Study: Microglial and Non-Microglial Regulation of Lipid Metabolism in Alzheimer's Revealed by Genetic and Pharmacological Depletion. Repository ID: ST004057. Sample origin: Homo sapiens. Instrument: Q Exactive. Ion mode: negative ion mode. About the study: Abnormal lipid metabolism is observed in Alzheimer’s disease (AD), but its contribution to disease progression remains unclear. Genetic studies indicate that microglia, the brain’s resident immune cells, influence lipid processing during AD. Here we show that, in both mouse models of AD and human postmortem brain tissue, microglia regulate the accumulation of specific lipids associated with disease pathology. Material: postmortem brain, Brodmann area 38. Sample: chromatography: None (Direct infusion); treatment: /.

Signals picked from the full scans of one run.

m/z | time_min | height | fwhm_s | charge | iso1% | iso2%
809.662 | 3.58 | 1.1e5 | 4 | - | - | -
845.602 | 3.58 | 1.1e5 | 7 | - | - | -
572.303 | 3.58 | 1.4e6 | 15 | - | - | -
702.509 | 3.58 | 1.6e5 | 4 | - | - | -
887.471 | 3.58 | 1.4e5 | 4 | 1 | 43 | -
826.550 | 3.58 | 1.4e5 | 13 | - | - | -
754.568 | 3.58 | 1.3e5 | 13 | - | - | -
771.387 | 3.58 | 1.2e5 | 8 | 1 | 61 | -
582.450 | 3.58 | 1.1e5 | 9 | - | - | -
606.374 | 3.59 | 1.4e5 | 5 | - | - | -
829.571 | 3.59 | 1.2e5 | 5 | - | - | -
863.602 | 3.60 | 1.3e5 | 17 | 1 | 52 | -
791.533 | 3.63 | 2.6e5 | 4 | - | - | -
774.522 | 3.65 | 4.0e5 | 6 | - | - | -
859.525 | 3.65 | 3.6e5 | 18 | - | - | -
711.472 | 3.65 | 3.6e5 | 6 | - | - | -
740.004 | 3.65 | 2.9e5 | 5 | 2 | 46 | -
722.463 | 3.65 | 2.1e5 | 3 | - | - | -
725.932 | 3.65 | 1.7e5 | 5 | - | - | -
796.511 | 3.65 | 1.5e5 | 5 | - | - | -
909.634 | 3.65 | 1.4e5 | 3 | - | - | -
856.502 | 3.65 | 1.3e5 | 7 | - | - | -
678.458 | 3.65 | 1.3e5 | 8 | - | - | -
592.358 | 3.65 | 1.2e5 | 4 | - | - | -
915.580 | 3.65 | 1.1e5 | 6 | - | - | -
942.918 | 3.65 | 1.1e5 | 11 | - | - | -
713.486 | 3.65 | 3.4e5 | 6 | - | - | -
747.472 | 3.65 | 2.9e5 | 4 | 2 | 116 | -
788.574 | 3.65 | 2.3e5 | 23 | - | - | -
830.526 | 3.65 | 2.3e5 | 3 | 1 | 42 | -
868.597 | 3.65 | 2.2e5 | 3 | - | - | -
762.995 | 3.65 | 1.7e5 | 3 | 1 | 35 | -
847.524 | 3.65 | 1.6e5 | 3 | - | - | -
842.926 | 3.65 | 1.4e5 | 5 | - | - | -
931.629 | 3.65 | 1.3e5 | 3 | - | - | -
822.572 | 3.65 | 1.2e5 | 4 | - | - | -
817.495 | 3.65 | 1.1e5 | 10 | - | - | -
743.480 | 3.65 | 1.1e5 | 5 | - | - | -
676.942 | 3.65 | 1.1e5 | 5 | - | - | -
894.616 | 3.66 | 2.3e5 | 4 | - | - | -
826.548 | 3.71 | 1.5e5 | 12 | - | - | -
749.472 | 3.77 | 1.4e5 | 13 | - | - | -
791.532 | 3.79 | 4.5e5 | 3 | - | - | -
678.458 | 3.79 | 1.2e5 | 9 | - | - | -
740.004 | 3.84 | 2.8e5 | 2 | - | - | -
918.658 | 3.84 | 2.5e5 | 7 | - | - | -
762.500 | 3.84 | 2.2e5 | 3 | - | - | -
752.553 | 3.84 | 2.2e5 | 3 | - | - | -
826.670 | 3.84 | 2.0e5 | 2 | - | - | -
851.556 | 3.84 | 1.9e5 | 8 | - | - | -
792.929 | 3.84 | 1.5e5 | 3 | - | - | -
785.510 | 3.84 | 1.3e5 | 4 | - | - | -
789.577 | 3.84 | 1.2e5 | 8 | - | - | -
797.543 | 3.84 | 1.1e5 | 3 | - | - | -
603.317 | 3.85 | 1.1e5 | 6 | - | - | -
698.966 | 3.88 | 1.2e5 | 6 | - | - | -
746.506 | 3.89 | 1.2e5 | 4 | - | - | -
731.499 | 3.92 | 1.1e5 | 4 | - | - | -
